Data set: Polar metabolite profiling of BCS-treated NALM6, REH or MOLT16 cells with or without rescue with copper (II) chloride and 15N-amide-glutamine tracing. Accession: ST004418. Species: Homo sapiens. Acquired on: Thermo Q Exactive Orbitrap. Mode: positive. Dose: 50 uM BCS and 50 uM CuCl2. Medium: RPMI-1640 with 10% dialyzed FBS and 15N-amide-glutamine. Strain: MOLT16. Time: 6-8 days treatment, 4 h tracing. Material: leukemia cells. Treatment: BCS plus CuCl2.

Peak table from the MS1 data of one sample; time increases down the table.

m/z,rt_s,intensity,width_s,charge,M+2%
384.089,567,2.4e5,16,-,-
322.095,567,2.3e5,12,-,-
431.092,567,2.3e5,26,-,-
342.101,567,2.1e5,13,-,-
376.086,567,2.1e5,10,-,-
346.086,567,2.1e5,7,-,-
187.024,567,2.1e5,23,-,-
214.059,567,2.1e5,7,-,-
286.054,567,1.9e5,13,-,-
375.102,567,1.9e5,15,-,-
553.073,567,1.9e5,16,-,-
127.050,567,1.8e5,22,-,-
433.093,567,1.8e5,16,-,-
205.082,567,1.6e5,9,-,-
275.075,567,1.5e5,10,-,-
124.040,567,1.3e5,31,-,-
178.071,569,9.2e5,15,-,-
264.071,569,8.7e5,15,-,-
185.092,569,8.4e5,15,-,-
156.029,569,6.9e5,12,-,-
213.087,569,6.4e5,12,-,-
172.061,569,6.3e5,15,-,-
195.077,569,6.1e5,10,1,-
230.027,569,5.8e5,12,-,-
265.102,569,5.0e5,15,-,-
213.048,569,5.0e5,9,-,-
365.081,569,4.9e5,16,-,-
306.081,569,4.6e5,17,-,-
415.097,569,4.3e5,12,-,-
352.086,569,4.3e5,19,-,-
364.123,569,4.3e5,23,-,-
217.082,569,4.0e5,17,-,-
345.042,569,3.7e5,10,-,-
164.056,569,3.7e5,12,-,-
159.029,569,3.7e5,19,-,-
295.112,569,3.5e5,28,-,-
258.060,569,3.5e5,17,-,-
167.045,569,3.3e5,19,-,-
375.051,569,3.2e5,16,-,-
127.039,569,3.2e5,9,-,-
86.060,569,3.1e5,16,-,-
234.060,569,3.1e5,16,-,-
277.102,569,3.1e5,12,-,-
203.103,569,2.8e5,17,-,-
189.051,569,2.6e5,15,-,-
385.069,569,2.6e5,7,-,-
344.057,569,2.6e5,12,-,-
201.087,569,2.5e5,22,-,-
415.081,569,2.5e5,16,-,-
137.071,569,2.3e5,20,-,-
319.063,569,2.2e5,16,-,-
273.071,569,2.1e5,16,-,-
320.107,569,2.1e5,22,-,-
248.123,569,2.1e5,15,-,-
233.026,569,2.0e5,7,-,-
298.053,569,2.0e5,6,-,-
229.081,569,1.9e5,20,-,-
153.066,569,1.6e5,10,-,-
396.112,569,1.6e5,9,-,-
121.069,569,1.5e5,16,-,-
274.103,570,9.5e5,19,-,-
221.077,570,7.5e5,15,-,-
537.043,570,6.9e5,20,-,-
160.061,570,6.9e5,16,-,-
316.063,570,6.7e5,12,-,-
302.097,570,6.3e5,19,-,-
340.086,570,6.0e5,13,-,-
346.063,570,5.3e5,13,-,-
281.061,570,5.2e5,15,-,-
155.046,570,4.9e5,13,-,-
301.052,570,4.7e5,9,-,-
181.097,570,4.6e5,39,-,-
361.085,570,4.2e5,19,-,-
133.076,570,2.9e5,9,-,-
139.050,570,2.8e5,23,-,-
261.071,570,2.7e5,9,-,-
391.017,570,2.2e5,23,-,-
87.044,570,2.2e5,12,-,-
408.093,570,1.9e5,10,-,-
301.065,570,1.7e5,9,-,-
423.123,570,1.7e5,23,-,-
232.093,572,4.4e5,16,-,-
323.107,572,3.5e5,16,-,-
249.071,572,2.3e5,10,-,-
343.112,572,2.1e5,15,-,-
164.091,572,1.7e5,6,-,-
451.119,572,1.6e5,12,-,-
252.107,573,8.9e5,12,-,-
100.112,573,7.3e5,47,-,-
507.114,573,6.1e5,7,-,-
89.055,573,3.4e5,16,-,-
153.071,573,2.9e5,12,-,-
332.077,573,2.1e5,12,-,-
164.085,575,3.4e5,60,-,-
566.104,575,2.1e5,13,-,-
279.058,575,2.0e5,28,-,-
81.045,575,1.7e5,84,-,-
338.118,576,8.2e5,12,-,-
85.028,576,4.7e5,35,-,-
368.090,576,4.5e5,10,-,-
317.082,576,3.2e5,9,-,-
107.066,576,2.4e5,15,-,-
145.050,576,2.1e5,25,-,-
79.043,576,2.0e5,15,-,-
345.091,576,1.9e5,32,-,-
309.226,576,1.9e5,35,-,-
460.203,576,1.8e5,55,-,-
267.097,576,1.8e5,12,-,-
120.045,576,1.2e5,7,-,-
184.063,577,8.8e5,20,-,-
222.029,577,5.0e5,15,-,-
156.042,577,3.2e5,13,-,-
371.041,577,2.6e5,9,-,-
384.114,577,2.4e5,15,-,-
509.161,577,2.1e5,9,-,-
552.122,577,1.8e5,9,-,-
323.096,577,1.7e5,23,-,-
558.165,577,1.2e5,12,-,-
238.045,579,5.5e5,13,-,-
198.051,579,5.3e5,13,-,-
516.153,579,4.6e5,13,-,-
71.073,579,2.2e5,7,-,-
117.102,579,2.0e5,68,-,-
192.025,579,1.6e5,9,-,-
307.113,579,1.3e5,7,-,-
351.115,579,1.2e5,19,-,-
399.128,580,4.5e5,12,-,-
538.135,580,3.3e5,12,-,-
389.120,580,2.8e5,12,-,-
298.095,580,2.5e5,20,-,-
80.973,580,1.9e5,13,-,-
327.007,580,1.9e5,36,-,-
234.097,580,1.9e5,44,-,-
251.185,580,1.6e5,39,-,-
407.114,580,1.2e5,10,-,-
98.984,582,5.6e5,16,-,-
86.096,582,3.2e5,25,-,-
126.055,582,3.0e5,35,-,-
173.202,582,2.2e5,182,-,-
446.068,582,2.0e5,20,-,-
194.085,582,1.7e5,16,-,-
427.101,582,1.5e5,23,-,-
184.007,583,2.8e5,17,-,-
263.049,583,2.4e5,17,-,-
184.092,583,2.4e5,12,-,-
247.139,585,2.6e5,15,-,-
197.092,585,2.4e5,38,-,-
351.074,585,1.9e5,13,-,-
138.055,585,1.7e5,29,-,-
229.199,585,1.4e5,34,-,-
97.028,585,1.1e5,17,-,-
96.044,586,4.9e5,25,-,-
710.114,586,4.0e5,12,-,-
345.104,586,3.9e5,13,-,-
340.026,586,3.1e5,17,-,-
390.063,586,2.0e5,9,-,-
439.118,586,1.3e5,26,-,-
274.055,586,1.3e5,12,-,-
337.093,586,1.3e5,9,-,-
123.100,586,1.2e5,22,-,-
247.092,588,5.9e5,9,-,-
237.108,588,4.7e5,20,-,-
133.080,588,3.5e5,17,-,-
584.145,588,3.1e5,29,-,-
92.046,588,2.2e5,15,-,-
176.103,588,2.0e5,20,-,-
159.077,588,1.9e5,20,-,-
150.078,588,1.8e5,12,-,-
407.080,588,1.6e5,25,-,-
115.039,588,1.5e5,22,-,-
203.103,588,1.4e5,19,-,-
190.108,588,1.3e5,13,-,-
328.123,588,1.3e5,16,-,-
156.066,588,1.0e5,7,-,-
136.060,589,8.3e5,10,-,-
74.024,589,6.9e5,17,-,-
529.047,589,2.8e5,16,-,-
218.066,589,2.7e5,16,-,-
199.144,589,1.9e5,49,-,-
212.165,589,1.9e5,568,-,-
837.140,589,1.8e5,12,-,-
201.088,589,1.6e5,9,-,-
174.076,589,1.6e5,10,-,-
228.232,589,1.1e5,13,-,-
144.029,589,1.1e5,12,-,-
147.092,589,1.1e5,25,-,-
264.083,589,1.0e5,7,-,-
271.092,589,8.8e4,9,-,-
157.061,591,3.6e5,12,-,-
530.055,591,3.3e5,17,-,-
428.092,591,3.0e5,15,-,-
190.082,591,2.8e5,17,-,-
227.066,591,1.9e5,36,-,-
364.104,591,1.7e5,19,-,-
135.042,591,1.5e5,9,-,-
200.184,591,1.3e5,36,-,-
325.086,591,1.2e5,12,-,-
691.133,592,2.5e5,16,-,-
263.076,592,2.5e5,44,-,-
311.050,592,2.4e5,12,-,-
560.077,592,2.2e5,13,-,-
129.066,592,1.6e5,35,-,-
430.036,592,1.3e5,10,-,-
716.153,592,1.3e5,15,-,-
100.039,592,1.2e5,13,-,-
543.027,593,3.4e5,17,-,-
376.025,593,3.1e5,12,-,-
420.084,593,2.8e5,17,-,-
262.091,593,1.9e5,55,-,-
272.999,593,1.7e5,12,-,-
158.165,593,1.5e5,35,-,-
408.112,593,1.0e5,10,-,-
376.097,595,7.9e5,19,1,-
98.984,595,5.3e5,16,-,-
570.128,595,3.1e5,12,-,-
444.378,595,1.9e5,32,-,-
309.078,595,1.9e5,10,-,-
150.027,595,1.8e5,38,-,-
164.091,595,1.7e5,22,-,-
340.987,595,1.6e5,7,-,-
941.146,595,1.6e5,7,-,-
202.071,595,1.4e5,19,-,-
126.266,595,1.4e5,12,-,-
214.032,595,1.3e5,22,-,-
336.139,595,1.3e5,19,-,-
74.060,595,1.3e5,26,-,-
177.033,595,1.3e5,10,-,-
290.240,595,1.2e5,7,-,-
437.091,596,6.0e5,20,-,-
505.100,596,4.1e5,13,-,-
310.112,596,3.9e5,31,-,-
146.165,596,3.3e5,54,-,-
981.139,596,3.2e5,12,1,25
475.048,596,2.4e5,15,-,-
315.080,596,2.0e5,19,-,-
140.011,596,1.4e5,9,-,-
616.168,596,1.1e5,13,-,-
171.146,596,8.9e4,9,-,-
454.118,598,6.3e5,19,-,-
172.072,598,3.0e5,29,-,-
382.144,598,2.3e5,22,-,-
413.064,598,2.3e5,16,-,-
398.081,598,2.2e5,13,-,-
180.066,598,1.8e5,22,-,-
295.101,598,1.8e5,16,-,-
505.120,598,1.8e5,7,-,-
475.094,598,1.5e5,19,-,-
393.289,598,1.3e5,31,-,-
196.061,599,7.9e5,19,-,-
602.156,599,6.8e5,15,-,-
431.073,599,2.6e5,15,-,-
238.092,599,2.2e5,45,-,-
279.081,599,2.0e5,16,-,-
351.042,599,1.9e5,22,-,-
154.050,599,1.8e5,50,-,-
380.166,599,1.8e5,32,-,-
271.103,599,1.4e5,20,-,-
346.086,599,1.4e5,20,-,-
385.027,599,1.3e5,18,-,-
174.076,599,1.3e5,19,-,-
511.072,599,1.2e5,10,-,-
198.077,599,1.0e5,20,-,-
394.077,599,1.0e5,20,-,-
214.071,601,4.9e5,36,-,-
277.054,601,2.7e5,17,-,-
280.101,601,2.3e5,42,-,-
216.087,601,1.9e5,23,-,-
433.090,601,1.5e5,16,-,-
461.358,601,1.2e5,20,-,-
267.118,601,8.2e4,7,-,-
158.154,602,7.1e5,101,-,-
321.044,602,5.1e5,15,-,-
292.113,602,4.6e5,41,-,-
448.047,602,4.1e5,12,-,-
350.087,602,4.0e5,16,-,-
397.068,602,2.7e5,19,-,-
195.003,602,2.3e5,16,-,-
143.034,602,1.7e5,17,-,-
243.060,602,1.4e5,16,-,-
329.046,602,1.2e5,17,-,-
390.063,602,1.2e5,10,-,-
136.040,602,1.1e5,12,-,-
175.072,602,1.1e5,22,-,-
499.063,604,6.1e5,16,1,-
270.044,604,2.0e5,16,-,-
494.126,604,2.0e5,17,-,-
603.160,604,2.0e5,15,-,-
242.175,604,1.2e5,29,-,-
302.086,605,6.4e5,13,-,-
277.150,605,5.4e5,13,-,-
162.055,605,3.5e5,23,-,-
215.102,605,1.9e5,28,-,-
198.186,605,1.4e5,36,-,-
256.105,605,1.1e5,9,-,-
128.107,605,9.7e4,10,-,-
259.092,607,2.8e5,32,-,-
273.119,607,2.5e5,20,-,-
189.197,607,1.8e5,54,-,-
339.119,607,1.7e5,12,-,-
190.050,607,1.4e5,7,-,-
489.085,607,1.3e5,9,-,-
90.091,607,1.2e5,35,-,-
170.118,607,1.2e5,29,-,-
245.113,608,7.9e5,13,-,-
205.082,608,4.7e5,25,-,-
438.135,608,1.9e5,12,-,-
129.102,608,9.9e4,13,-,-
72.044,610,7.2e5,10,-,-
321.053,610,5.5e5,15,-,-
773.147,610,4.6e5,10,1,-
163.133,610,1.7e5,54,-,-
183.077,610,1.5e5,13,-,-
301.052,610,1.4e5,38,-,-
147.092,610,1.2e5,7,-,-
450.018,611,2.5e5,16,-,-
341.096,611,2.3e5,25,-,-
391.134,611,2.1e5,41,-,-
422.035,611,1.9e5,12,-,-
260.052,611,1.8e5,10,-,-
163.112,611,1.3e5,31,-,-
392.117,611,1.2e5,10,-,-
184.181,611,9.6e4,12,-,-
630.068,612,8.4e5,15,1,-
625.112,612,5.2e5,12,1,-
405.008,612,2.6e5,12,-,-
403.097,612,1.5e5,13,-,-
198.149,612,1.3e5,22,-,-
276.195,612,1.3e5,38,-,-
138.055,614,8.4e5,16,-,-
166.062,614,8.3e5,26,-,-
72.044,614,8.3e5,10,-,-
166.083,614,5.4e5,19,-,-
352.099,614,3.7e5,15,-,-
114.092,614,3.6e5,635,-,-
166.051,614,3.2e5,15,-,-
166.014,614,3.2e5,9,-,-
385.069,614,2.7e5,13,-,-
652.050,614,2.4e5,15,-,-
276.118,614,2.4e5,16,-,-
192.087,614,2.0e5,39,-,-
88.022,614,1.8e5,72,-,-
267.090,614,1.5e5,10,-,-
190.107,614,1.3e5,12,-,-
177.087,615,7.9e5,29,-,-
305.097,615,6.3e5,38,-,-
384.093,615,6.1e5,16,-,-
429.058,615,5.7e5,16,-,-
487.140,615,4.6e5,15,-,-
323.107,615,4.6e5,16,-,-
427.086,615,3.9e5,13,-,-
265.102,615,3.8e5,50,-,-
615.150,615,3.4e5,12,-,-
462.054,615,3.1e5,15,-,-
463.119,615,2.4e5,25,-,-
415.097,615,2.0e5,28,-,-
149.058,615,1.9e5,10,-,-
760.578,615,1.3e5,48,-,-
134.118,615,1.1e5,12,-,-
431.092,617,6.6e5,22,-,-
287.086,617,4.2e5,23,-,-
255.008,617,2.8e5,26,-,-
347.107,617,2.5e5,28,-,-
256.030,617,2.4e5,16,-,-
460.119,617,2.4e5,28,-,-
295.084,617,2.2e5,28,-,-
253.066,617,1.9e5,28,-,-
424.108,617,1.9e5,23,-,-
103.039,617,1.7e5,22,-,-
329.004,617,1.7e5,70,-,-
133.076,617,1.6e5,19,-,-
212.056,617,1.6e5,29,-,-
342.101,617,1.4e5,17,-,-
256.263,617,1.4e5,23,-,-
377.117,617,1.4e5,47,-,-
274.055,618,5.7e5,17,-,-
449.103,618,5.1e5,22,-,-
258.060,618,5.0e5,35,-,-
356.128,618,4.7e5,16,-,-
415.079,618,4.3e5,33,1,-
286.055,618,4.3e5,20,-,-
262.102,618,4.0e5,31,-,-
366.082,618,3.4e5,31,-,-
235.056,618,3.3e5,26,-,-
309.092,618,3.2e5,19,-,-
126.019,618,2.4e5,15,-,-
307.065,618,2.1e5,23,-,-
144.029,618,2.0e5,29,-,-
197.056,618,1.9e5,23,-,-
227.183,618,1.9e5,357,-,-
143.045,618,1.9e5,41,-,-
272.076,618,1.8e5,32,-,-
229.081,618,1.5e5,54,-,-
299.086,618,1.4e5,20,-,-
311.107,618,1.4e5,55,-,-
81.045,618,1.3e5,12,-,-
228.050,618,1.3e5,68,-,-
396.112,618,1.3e5,22,-,-
156.029,620,9.3e5,17,-,-
88.076,620,9.1e5,335,-,-
128.034,620,8.3e5,20,-,-
